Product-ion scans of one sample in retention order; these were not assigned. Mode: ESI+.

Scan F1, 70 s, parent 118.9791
117.070	0.023
108.958	0.022
104.963	0.119
103.054	0.012
102.948	0.022
91.054	1.000
90.948	0.086
86.953	0.011
79.054	0.032
72.937	0.044
56.942	0.042

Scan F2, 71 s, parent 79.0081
63.998	1.000
62.990	0.036
62.019	0.089
61.011	0.351

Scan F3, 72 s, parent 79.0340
63.998	1.000
62.990	0.035
62.019	0.083
61.011	0.340

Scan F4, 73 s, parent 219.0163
219.017	0.122
205.001	0.032
203.993	0.012
176.970	0.023
173.029	0.039
159.013	1.000
156.998	0.014
144.998	0.291
141.001	0.060
130.982	0.078
116.966	0.027
95.049	0.028
61.011	0.023

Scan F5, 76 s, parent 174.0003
160.014	1.000
159.985	0.149
159.105	0.011
159.013	0.151
157.997	0.045
156.074	0.010
155.982	0.011
145.997	0.076
144.998	0.039
132.081	0.043
131.982	0.077
131.953	0.092
130.982	0.090
117.966	0.058
116.966	0.185
81.953	0.010
80.945	0.015

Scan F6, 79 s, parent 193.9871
175.931	0.321
165.987	0.455
149.060	0.475
135.044	1.000
71.930	0.282
58.065	0.293

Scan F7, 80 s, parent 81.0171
81.017	1.000
79.054	0.026
65.994	0.589
64.986	0.022
64.014	0.051
63.007	0.214
61.011	0.010
53.039	0.006

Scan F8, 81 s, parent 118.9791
117.070	0.018
108.959	0.013
104.964	0.109
103.054	0.011
102.948	0.024
91.054	1.000
90.948	0.076
79.054	0.033
72.937	0.038
56.942	0.030

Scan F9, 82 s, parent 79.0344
63.998	1.000
62.990	0.036
62.019	0.087
61.011	0.344

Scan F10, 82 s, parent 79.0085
63.998	1.000
62.990	0.037
62.019	0.083
61.011	0.345

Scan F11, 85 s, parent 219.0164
219.017	0.110
205.001	0.034
176.969	0.019
174.990	0.014
173.029	0.031
172.975	0.012
159.013	1.000
156.998	0.012
144.998	0.276
141.001	0.063
135.117	0.011
130.982	0.075
116.966	0.031
95.049	0.037
61.011	0.022

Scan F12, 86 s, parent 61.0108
61.084	0.068
61.065	0.091
61.040	0.327
61.011	1.000

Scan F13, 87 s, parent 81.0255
79.054	0.043
65.994	1.000
64.986	0.036
64.014	0.084
63.007	0.368
61.011	0.016

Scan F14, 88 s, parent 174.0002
160.014	1.000
159.985	0.141
159.013	0.158
157.997	0.041
145.997	0.073
144.998	0.031
132.081	0.031
131.982	0.071
131.953	0.088
130.982	0.098
117.966	0.053
116.966	0.173
113.943	0.010
80.945	0.017

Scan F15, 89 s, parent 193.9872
176.107	0.430
166.122	0.430
166.087	0.881
165.987	0.636
164.073	0.409
147.970	0.809
135.044	1.000
125.961	0.515
90.992	0.415
58.065	0.667

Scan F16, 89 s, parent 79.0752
63.998	1.000
62.990	0.038
62.019	0.085
61.011	0.352

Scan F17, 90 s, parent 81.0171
81.017	1.000
79.054	0.023
65.994	0.577
64.986	0.019
64.014	0.049
63.007	0.209
61.011	0.009

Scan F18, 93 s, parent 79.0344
63.998	1.000
62.990	0.037
62.019	0.087
61.011	0.356

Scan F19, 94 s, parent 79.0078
63.998	1.000
62.990	0.034
62.019	0.083
61.011	0.348

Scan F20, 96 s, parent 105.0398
102.948	0.067
95.049	0.023
91.940	0.014
90.948	0.567
86.993	0.049
86.953	0.030
75.945	0.018
74.953	0.030
72.937	1.000
68.982	0.022
58.943	0.029
56.942	0.109
55.935	0.014

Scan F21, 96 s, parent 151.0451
137.029	0.034
136.990	0.153
136.953	0.010
132.958	0.019
122.974	0.222
120.958	0.017
119.019	0.204
118.979	0.182
118.943	0.019
108.958	0.022
106.979	0.022
106.964	0.036
105.003	0.026
104.963	1.000
102.948	0.104
101.008	0.044
90.948	0.183
88.968	0.214
86.993	0.029
86.953	0.058
74.953	0.069
72.937	0.069
68.982	0.020
61.011	0.014
56.942	0.051

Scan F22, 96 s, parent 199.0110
195.000	0.032
184.977	0.057
182.079	0.014
180.984	1.000
180.942	0.011
180.902	0.013
170.964	0.017
167.004	0.051
166.967	0.044
162.974	0.530
154.968	0.014
152.990	0.011
152.953	0.030
152.947	0.018
136.952	0.020
134.979	0.010
120.981	0.028
106.963	0.016
102.970	0.088
100.076	0.027
88.953	0.073
84.960	0.501
74.096	0.071
69.070	0.023

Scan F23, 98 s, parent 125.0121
125.015	0.049
111.023	1.000
110.957	0.256
108.941	0.354
107.086	0.045
107.001	0.050
106.963	0.092
104.948	0.044
97.949	0.046
97.065	0.052
97.028	0.033
97.008	0.209
96.941	0.053
95.933	0.069
93.013	0.047
92.950	0.052
88.953	0.461
83.060	0.025
83.049	0.054
81.070	0.035
79.938	0.040
79.054	0.049
78.997	0.032
69.034	0.046
62.936	0.083
61.928	0.027
60.958	0.023
55.054	0.039

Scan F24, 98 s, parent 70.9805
70.981	0.348
56.965	1.000

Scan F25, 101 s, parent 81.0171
81.017	1.000
79.054	0.028
65.994	0.598
64.986	0.022
64.014	0.051
63.007	0.217
61.011	0.008

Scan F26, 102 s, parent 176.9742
167.023	0.297
163.028	0.041
163.004	0.040
162.959	0.102
158.997	0.039
158.974	0.021
158.928	0.024
150.969	0.030
149.012	1.000
148.990	0.024
144.995	0.034
144.958	0.027
144.948	0.067
134.974	0.033
132.958	0.059
131.002	0.333
121.101	0.033
119.002	0.027
116.963	0.038
112.991	0.024
104.963	0.022
100.991	0.038
100.958	0.354
98.975	0.031
96.963	0.029
86.943	0.026
84.960	0.128
56.965	0.093

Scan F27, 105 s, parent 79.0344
63.998	1.000
62.990	0.035
62.019	0.083
61.011	0.343

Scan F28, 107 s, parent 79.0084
63.998	1.000
62.990	0.038
62.019	0.082
61.011	0.344

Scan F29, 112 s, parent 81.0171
81.017	1.000
79.054	0.018
65.994	0.594
64.986	0.022
64.014	0.052
63.007	0.213
61.011	0.009

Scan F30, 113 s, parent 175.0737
175.074	0.477
161.010	0.162
157.063	1.000
147.117	0.019
146.994	0.023
133.101	0.019
133.085	0.021
132.979	0.022
130.087	0.020
122.071	0.039
119.086	0.019
116.071	0.047
98.984	0.028
91.054	0.014
70.065	0.028
60.056	0.028

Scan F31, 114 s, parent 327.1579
325.134	0.044
309.135	0.219
309.116	0.039
308.959	0.108
308.129	0.322
307.123	0.126
281.140	0.051
281.117	0.113
280.964	0.195
280.134	0.168
280.112	0.035
279.959	0.104
279.128	0.124
278.121	0.063
266.990	0.181
262.123	0.116
262.050	0.046
261.117	0.092
260.112	0.050
255.086	0.079
247.004	0.116
246.080	0.033
235.112	0.041
233.036	0.032
175.074	1.000
157.063	0.689
153.070	0.038
98.984	0.277

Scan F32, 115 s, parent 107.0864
107.086	0.081
89.076	0.486
89.054	0.037
88.070	1.000
88.047	0.027
87.063	0.237
61.081	0.172
60.075	0.312
59.069	0.064

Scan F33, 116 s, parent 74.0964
74.096	0.197
56.050	1.000

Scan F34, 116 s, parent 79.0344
63.998	1.000
62.990	0.034
62.019	0.086
61.011	0.343

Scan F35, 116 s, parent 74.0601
74.060	0.142
56.050	1.000

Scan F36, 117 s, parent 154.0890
137.069	0.019
136.085	1.000
135.078	0.031
119.073	0.030
118.065	0.018
108.090	0.763
107.087	0.219
106.080	0.015
95.060	0.027
91.063	0.016
90.079	0.558
89.076	0.144
89.073	0.791
88.070	0.240
88.067	0.174
87.063	0.063
84.045	0.011
61.078	0.010

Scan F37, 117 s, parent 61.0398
61.081	0.250
61.040	1.000
61.011	0.219

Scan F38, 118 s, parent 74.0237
74.024	0.062
56.050	1.000

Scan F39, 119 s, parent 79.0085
63.998	1.000
62.990	0.036
62.019	0.081
61.011	0.339

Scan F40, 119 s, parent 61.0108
61.081	0.101
61.065	0.022
61.040	1.000
61.011	0.194

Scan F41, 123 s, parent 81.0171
81.017	1.000
79.054	0.027
65.994	0.584
64.986	0.022
64.014	0.049
63.007	0.211
61.011	0.009

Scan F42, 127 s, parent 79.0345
63.998	1.000
62.990	0.038
62.019	0.084
61.011	0.347

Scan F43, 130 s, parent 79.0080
63.998	1.000
62.990	0.033
62.019	0.083
61.011	0.351

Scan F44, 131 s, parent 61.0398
61.084	0.042
61.081	0.056
61.048	1.000
61.042	0.162
61.040	0.549
61.029	0.180
61.011	0.746

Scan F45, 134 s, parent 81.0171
81.017	1.000
79.054	0.027
65.994	0.591
64.986	0.022
64.014	0.051
63.007	0.210
61.011	0.010
53.039	0.008

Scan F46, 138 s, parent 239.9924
226.056	0.181
226.019	0.099
225.964	1.000
225.935	0.130
224.964	0.117
215.902	0.113
198.024	0.176
196.933	0.211
180.034	0.130
158.155	0.069
144.003	0.069
119.983	0.060
105.034	0.256
77.994	0.053
55.935	0.050

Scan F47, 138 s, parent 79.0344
63.998	1.000
62.990	0.036
62.019	0.083
61.011	0.343

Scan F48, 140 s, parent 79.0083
63.998	1.000
62.990	0.036
62.019	0.083
61.011	0.344

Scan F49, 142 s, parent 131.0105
129.070	0.318
118.943	0.283
116.966	0.313
116.062	0.420
103.054	0.604
91.054	0.952
68.943	1.000

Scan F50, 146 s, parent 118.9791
117.070	0.018
108.958	0.023
104.964	0.115
103.054	0.012
102.948	0.022
91.054	1.000
90.948	0.091
79.054	0.024
74.953	0.011
72.937	0.043
56.942	0.040

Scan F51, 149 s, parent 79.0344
63.998	1.000
62.990	0.036
62.019	0.084
61.011	0.345

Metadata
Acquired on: Q Exactive HF
Sample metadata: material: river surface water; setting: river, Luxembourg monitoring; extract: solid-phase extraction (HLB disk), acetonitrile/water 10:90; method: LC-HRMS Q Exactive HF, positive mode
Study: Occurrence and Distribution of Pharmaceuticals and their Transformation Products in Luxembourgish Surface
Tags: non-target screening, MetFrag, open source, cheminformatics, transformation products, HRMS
